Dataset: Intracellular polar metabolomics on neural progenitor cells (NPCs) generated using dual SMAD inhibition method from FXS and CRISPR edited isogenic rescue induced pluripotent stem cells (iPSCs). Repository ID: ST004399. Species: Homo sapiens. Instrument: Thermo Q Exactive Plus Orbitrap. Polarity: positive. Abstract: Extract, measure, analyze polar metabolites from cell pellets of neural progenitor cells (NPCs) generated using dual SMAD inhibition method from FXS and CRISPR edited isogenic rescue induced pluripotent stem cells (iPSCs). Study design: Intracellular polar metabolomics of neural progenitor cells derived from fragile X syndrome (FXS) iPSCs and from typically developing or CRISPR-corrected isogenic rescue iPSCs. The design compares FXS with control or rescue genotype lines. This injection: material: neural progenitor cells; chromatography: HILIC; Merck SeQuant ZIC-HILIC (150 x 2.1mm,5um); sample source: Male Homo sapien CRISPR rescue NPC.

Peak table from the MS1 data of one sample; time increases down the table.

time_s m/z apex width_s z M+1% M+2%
131 813.682 3.8e5 20 - - -
131 751.945 2.9e5 13 - - -
131 566.011 2.8e5 16 3 103 -
131 81.825 2.7e5 10 - - -
131 89.442 2.3e5 7 - - -
131 477.958 2.1e5 16 - - -
131 91.609 2.1e5 6 - - -
131 577.365 2.0e5 10 - - -
132 79.715 3.8e5 13 - - -
132 74.710 3.7e5 14 - - -
132 89.387 3.3e5 14 - - -
132 936.563 3.2e5 14 2 96 -
132 580.685 2.8e5 16 3 104 -
132 84.607 2.6e5 10 - - -
132 494.323 2.3e5 10 - - -
132 76.934 2.3e5 11 - - -
132 773.961 1.9e5 13 - - -
134 468.959 4.1e5 14 3 112 -
134 77.269 4.1e5 13 - - -
134 727.400 3.9e5 14 - - -
134 74.823 3.7e5 13 - - -
134 82.161 3.1e5 13 - - -
134 357.235 2.5e5 13 - - -
134 814.950 2.2e5 14 - - -
134 652.872 2.2e5 11 - - -
134 91.833 2.1e5 10 - - -
135 669.309 4.3e5 14 - - -
135 659.738 4.2e5 13 3 102 -
135 673.340 4.1e5 14 - - -
135 72.377 3.4e5 13 - - -
135 770.924 3.4e5 16 - - -
135 792.937 3.3e5 14 2 76 -
135 585.288 3.2e5 9 - - -
135 805.418 2.8e5 20 - - -
135 933.465 2.6e5 17 - - -
135 625.282 2.6e5 19 - - -
135 478.293 2.4e5 14 - - -
135 749.413 2.2e5 16 - - -
137 558.348 3.3e5 16 - - -
137 915.553 2.4e5 14 - - -
137 482.306 2.0e5 13 - - -
138 726.899 4.4e5 17 - - -
138 682.872 4.0e5 17 2 72 -
138 704.885 3.8e5 20 2 89 -
138 638.846 3.5e5 21 - - -
138 708.759 2.9e5 9 - - -
138 552.004 2.6e5 7 - - -
138 752.785 2.5e5 10 3 77 -
138 738.110 2.0e5 7 - - -
138 725.112 2.0e5 9 - - -
140 768.468 4.5e5 9 3 84 -
140 752.448 4.1e5 14 - - -
140 343.295 3.1e5 7 - - -
140 767.459 2.8e5 9 3 106 -
140 729.936 2.7e5 10 - - -
140 781.801 2.4e5 10 - - -
140 417.153 1.8e5 7 - - -
140 472.275 1.7e5 10 - - -
141 739.118 4.3e5 14 - - -
141 748.911 4.3e5 13 - - -
141 709.768 3.7e5 10 3 122 -
141 616.833 3.2e5 14 - - -
141 660.859 3.1e5 17 - - -
141 327.201 2.9e5 60 - - -
141 487.789 2.8e5 7 - - -
141 695.092 2.6e5 9 - - -
141 812.830 2.1e5 13 - - -
142 724.443 2.6e5 16 3 145 -
142 430.264 2.6e5 16 - - -
142 737.363 2.4e5 21 - - -
142 798.154 2.1e5 7 - - -
142 639.348 1.8e5 14 - - -
142 723.101 1.4e5 6 - - -
144 142.086 1.6e5 14 - - -
145 198.149 2.5e5 6 - - -
145 578.338 2.3e5 7 - - -
145 256.175 1.9e5 20 - - -
145 657.234 1.8e5 7 - - -
145 504.301 1.6e5 26 - - -
147 490.285 3.9e5 7 - - -
147 534.311 3.4e5 6 - - -
147 446.259 3.0e5 10 - - -
147 402.233 2.5e5 47 - - -
147 174.149 2.4e5 13 - - -
147 261.073 1.7e5 14 - - -
147 126.091 1.4e5 14 - - -
150 525.230 1.1e5 27 - - -
150 184.133 7.3e4 10 - - -
151 372.222 3.7e5 56 - - -
151 237.196 2.5e5 57 - - -
151 211.180 1.0e5 37 - - -
151 369.351 9.2e4 7 - - -
151 333.168 8.9e4 14 - - -
151 118.091 8.4e4 7 - - -
152 219.996 3.6e5 11 - - -
152 204.138 1.9e5 24 - - -
154 311.170 9.3e4 55 - - -
155 158.081 2.6e5 314 - - -
155 393.151 2.2e5 59 - - -
155 481.204 1.3e5 34 - - -
155 798.540 8.8e4 19 - - -
155 454.212 8.1e4 66 - - -
157 416.248 3.4e5 37 1 22 -
157 192.138 2.9e5 33 - - -
157 342.212 2.4e5 54 - - -
157 460.275 2.3e5 43 - - -
157 386.238 1.8e5 63 - - -
157 437.178 1.8e5 42 - - -
157 363.141 1.8e5 60 - - -
157 227.175 1.2e5 19 - - -
157 349.183 1.1e5 39 - - -
157 410.186 1.0e5 59 - - -
157 219.123 8.4e4 49 - - -
157 248.169 7.9e4 19 - - -
157 477.309 7.8e4 37 - - -
157 185.128 6.9e4 10 - - -
158 284.170 2.3e5 85 - - -
158 187.144 9.7e4 19 - - -
160 298.185 2.7e5 63 - - -
160 254.159 1.2e5 78 - - -
160 143.039 1.1e5 76 - - -
161 328.196 3.9e5 60 - - -
161 222.112 9.9e4 10 - - -
161 204.123 7.0e4 26 - - -
162 138.091 1.6e5 20 - - -
162 381.079 6.9e4 14 - - -
164 497.235 3.0e5 62 - - -
164 345.231 1.5e5 54 - - -
164 172.097 1.4e5 32 - - -
164 433.283 1.1e5 40 - - -
164 546.487 1.0e5 79 - - -
164 451.193 8.6e4 44 - - -
164 186.076 7.6e4 27 - - -
164 746.604 6.6e4 30 - - -
164 193.002 6.4e4 16 - - -
164 384.222 6.3e4 34 - - -
165 453.209 3.9e5 86 - - -
165 349.125 2.2e5 57 - - -
165 319.115 1.6e5 70 - - -
165 87.044 1.3e5 109 - - -
165 106.053 5.4e4 9 - - -
165 136.076 5.3e4 10 - - -
167 332.331 2.0e5 34 1 35 -
167 263.081 8.7e4 152 - - -
167 168.123 8.4e4 12 - - -
167 333.151 7.6e4 17 - - -
167 184.133 5.9e4 19 - - -
168 257.113 9.9e4 141 - - -
168 740.461 6.6e4 9 - - -
170 423.162 1.2e5 82 - - -
170 301.205 9.4e4 60 - - -
170 210.112 8.9e4 14 - - -
170 373.225 6.6e4 6 - - -
170 123.080 5.9e4 23 - - -
171 472.275 8.6e4 10 - - -
171 284.331 7.5e4 37 - - -
171 122.085 6.9e4 14 - - -
171 114.128 5.5e4 7 - - -
173 305.156 2.5e5 82 - - -
173 267.143 1.4e5 79 - - -
173 134.071 6.8e4 14 - - -
174 221.017 2.4e5 26 - - -
174 296.043 1.8e5 19 - - -
174 178.114 1.5e5 29 - - -
174 228.120 1.5e5 16 - - -
174 371.227 8.6e4 43 - - -
174 278.083 7.4e4 16 - - -
174 313.175 7.2e4 13 - - -
174 235.080 6.2e4 7 - - -
174 268.089 5.3e4 65 - - -
175 298.041 8.2e4 19 - - -
175 119.085 7.7e4 17 - - -
175 467.188 7.5e4 89 - - -
175 182.048 7.3e4 16 - - -
177 379.136 1.5e5 76 - - -
177 342.044 8.8e4 13 - - -
177 180.102 7.4e4 13 - - -
177 126.091 6.7e4 34 - - -
177 341.180 6.1e4 19 - - -
177 156.102 6.0e4 12 - - -
178 223.015 1.1e5 16 - - -
178 341.060 1.0e5 19 - - -
178 400.243 7.7e4 45 - - -
178 257.149 7.5e4 32 - - -
178 261.121 5.8e4 20 - - -
180 304.299 1.3e5 20 - - -
180 249.144 1.0e5 174 - - -
180 194.129 6.7e4 6 - - -
180 212.139 5.7e4 16 - - -
181 171.185 1.4e5 29 - - -
181 122.086 6.6e4 20 - - -
181 163.111 5.5e4 16 - - -
181 798.539 5.1e4 22 - - -
183 208.154 9.0e4 22 - - -
183 289.125 7.4e4 66 - - -
183 182.081 7.4e4 37 - - -
183 135.055 6.2e4 10 - - -
184 358.206 2.4e5 52 - - -
184 275.089 1.2e5 53 - - -
184 335.130 6.4e4 17 - - -
185 435.164 8.8e4 50 - - -
185 119.085 7.8e4 10 - - -
185 203.139 7.0e4 16 - - -
185 106.053 6.8e4 103 - - -
185 225.123 6.6e4 13 - - -
185 187.144 6.6e4 11 - - -
185 319.136 6.4e4 22 - - -
185 472.275 5.4e4 13 - - -
185 103.123 5.0e4 26 - - -
187 150.128 1.9e5 32 - - -
187 383.217 9.5e4 115 - - -
187 340.196 6.1e4 11 - - -
187 108.081 6.1e4 10 - - -
187 120.091 5.2e4 14 - - -
188 173.092 1.1e5 78 - - -
188 177.095 7.4e4 98 - - -
188 259.190 4.7e4 11 - - -
190 305.099 1.8e5 78 - - -
190 186.221 1.0e5 20 - - -
190 322.134 9.7e4 103 - - -
190 72.045 6.6e4 20 - - -
190 214.099 6.6e4 10 - - -
191 178.114 2.1e5 24 - - -
191 124.052 7.3e4 30 - - -
191 150.112 6.6e4 26 - - -
191 101.060 4.3e4 10 - - -
193 355.063 1.1e5 14 - - -
193 97.040 9.3e4 16 - - -
193 166.040 8.7e4 30 - - -
193 119.084 7.7e4 27 - - -
193 200.058 6.2e4 10 - - -
193 164.118 5.6e4 24 - - -
194 261.130 2.5e5 98 - - -
194 178.098 9.3e4 27 - - -
194 230.102 7.1e4 17 - - -
194 235.118 6.7e4 29 - - -
196 314.180 2.1e5 60 - - -
196 297.154 1.4e5 50 - - -
196 178.108 8.1e4 16 - - -
196 225.123 7.7e4 69 - - -
196 122.086 7.5e4 56 - - -
196 240.143 7.3e4 56 - - -
196 127.050 7.2e4 17 - - -
196 204.123 7.0e4 19 - - -
196 193.154 6.9e4 14 - - -
196 227.102 6.8e4 52 - - -
196 171.138 5.4e4 16 - - -
196 150.055 5.3e4 11 - - -
196 175.108 5.2e4 10 - - -
197 167.093 2.5e5 29 - - -
197 223.118 1.0e5 151 - - -
197 248.077 9.6e4 56 - - -
197 116.144 8.8e4 152 - - -
197 75.056 5.2e4 14 - - -
198 163.112 7.0e4 34 - - -
198 255.155 6.9e4 23 - - -
198 207.088 6.0e4 19 - - -
198 222.123 5.8e4 32 - - -
200 188.128 1.2e5 50 - - -
200 170.092 1.0e5 21 - - -
200 119.085 8.0e4 14 - - -
200 152.107 6.9e4 10 - - -
200 282.119 6.8e4 53 - - -
200 158.117 6.0e4 9 - - -
201 167.101 6.5e4 20 - - -
201 169.133 6.2e4 17 - - -
201 348.070 6.0e4 6 - - -
203 170.117 3.7e5 32 - - -
203 130.086 3.2e5 60 - - -
203 179.119 1.7e5 19 - - -
203 142.123 1.5e5 29 - - -
203 127.039 9.2e4 152 - - -
203 146.117 7.4e4 52 - - -
203 154.050 6.7e4 49 - - -
203 193.002 6.4e4 29 - - -
203 234.185 5.1e4 14 - - -
204 176.037 1.0e5 39 - - -
204 124.112 1.0e5 29 - - -
206 119.049 2.4e5 66 - - -
206 335.110 1.7e5 101 - - -
206 177.139 8.5e4 103 - - -
206 257.149 7.0e4 7 - - -
206 214.099 6.5e4 9 - - -
206 245.149 6.5e4 16 - - -
206 333.168 5.9e4 9 - - -
207 188.092 1.6e5 32 - - -
207 222.112 9.5e4 79 - - -
207 275.110 7.1e4 26 - - -
207 216.066 7.1e4 17 - - -
207 203.139 6.0e4 24 - - -
207 245.113 5.2e4 11 - - -
208 259.128 2.4e5 16 - - -
208 221.092 6.3e4 14 - - -
208 259.190 5.5e4 10 - - -
210 178.116 2.4e5 6 - - -
210 196.133 1.3e5 57 - - -
210 135.055 7.8e4 34 - - -
210 195.076 5.7e4 29 - - -
210 168.138 5.0e4 14 - - -
211 253.128 3.4e5 39 - - -
211 129.066 2.7e5 23 - - -
211 178.131 2.6e5 37 - - -
211 122.060 7.1e4 116 - - -
211 196.108 5.5e4 24 - - -
211 384.222 5.1e4 22 - - -
213 372.318 1.4e5 191 - - -
213 190.050 1.1e5 99 - - -
213 335.130 1.1e5 40 - - -
213 279.159 9.8e4 178 - - -
213 118.083 8.8e4 52 - - -
213 278.108 7.9e4 65 - - -
213 119.118 6.5e4 27 - - -
214 178.114 3.2e5 33 - - -
214 180.129 2.7e5 50 - - -
214 236.035 1.8e5 168 - - -
214 160.076 1.4e5 59 - - -
214 270.154 1.4e5 36 - - -
214 178.098 1.3e5 23 - - -
214 118.082 1.0e5 79 - - -
214 171.076 9.3e4 70 - - -
214 182.048 8.9e4 99 - - -
214 89.071 8.7e4 149 - - -
214 261.073 7.6e4 59 - - -
214 430.264 6.8e4 24 - - -
214 219.123 6.4e4 9 - - -
214 184.097 6.3e4 40 - - -
214 147.055 6.2e4 55 - - -
214 205.064 6.1e4 7 - - -
214 198.112 5.5e4 14 - - -
216 105.111 3.3e5 172 - - -
216 178.133 2.3e5 75 - - -
216 281.116 1.3e5 46 - - -
216 140.070 1.2e5 112 - - -
216 160.062 1.1e5 136 - - -
216 220.040 9.2e4 116 - - -
216 405.199 8.2e4 90 - - -
216 433.283 7.1e4 29 - - -
216 93.045 6.5e4 17 - - -
216 122.043 6.2e4 14 - - -
216 295.201 6.1e4 24 - - -
216 248.169 4.3e4 13 - - -
218 134.081 2.1e5 34 - - -
218 733.555 6.7e4 11 - - -
218 215.139 6.6e4 22 - - -
218 208.022 5.9e4 16 - - -
218 205.097 5.2e4 7 - - -
218 143.154 5.2e4 11 - - -
220 126.103 3.7e5 82 - - -
220 291.084 2.0e5 82 - - -
220 150.077 1.9e5 77 - - -
220 217.104 1.3e5 111 - - -
220 134.071 8.0e4 45 - - -
220 168.149 7.2e4 30 - - -
220 255.243 7.1e4 76 - - -
220 135.092 6.1e4 27 - - -
220 138.091 6.1e4 7 - - -
220 164.118 5.9e4 9 - - -
221 153.066 1.7e5 179 - - -
221 365.207 1.0e5 167 - - -
221 170.075 8.3e4 9 - - -
221 179.092 6.7e4 30 - - -
221 400.243 6.6e4 53 - - -
221 235.117 5.0e4 13 - - -
221 371.227 4.9e4 11 - - -
224 150.077 2.1e5 6 - - -
224 160.967 6.2e4 7 - - -
224 248.113 5.4e4 23 - - -
226 96.064 6.3e4 33 - - -
226 103.123 5.6e4 13 - - -
226 232.082 4.7e4 9 - - -
227 177.066 7.4e4 78 - - -
227 250.987 7.3e4 99 - - -
227 128.090 6.0e4 32 - - -
229 118.082 9.8e4 11 - - -
230 154.053 1.2e5 92 - - -
231 207.028 6.1e4 7 - - -
231 139.098 5.1e4 9 - - -
231 154.072 4.7e4 11 - - -
233 158.173 5.1e4 17 - - -
234 164.056 7.3e4 23 - - -
234 226.128 6.1e4 9 - - -
234 97.040 5.8e4 17 - - -
234 171.138 5.3e4 17 - - -
234 71.061 4.7e4 10 - - -
234 207.113 4.5e4 14 - - -
236 91.055 4.3e5 7 - - -
236 229.118 1.4e5 171 - - -
236 147.055 8.6e4 92 - - -
236 154.050 8.1e4 11 - - -
237 178.097 8.4e4 96 - - -
237 232.145 8.0e4 9 - - -
237 191.092 7.9e4 36 - - -
237 550.628 6.7e4 47 - - -
237 223.165 6.1e4 29 - - -
237 161.128 5.1e4 10 - - -
239 233.078 2.4e5 119 - - -
239 247.057 2.0e5 32 - - -
239 216.066 7.6e4 29 - - -
239 103.087 6.8e4 40 - - -
239 261.121 6.3e4 39 - - -
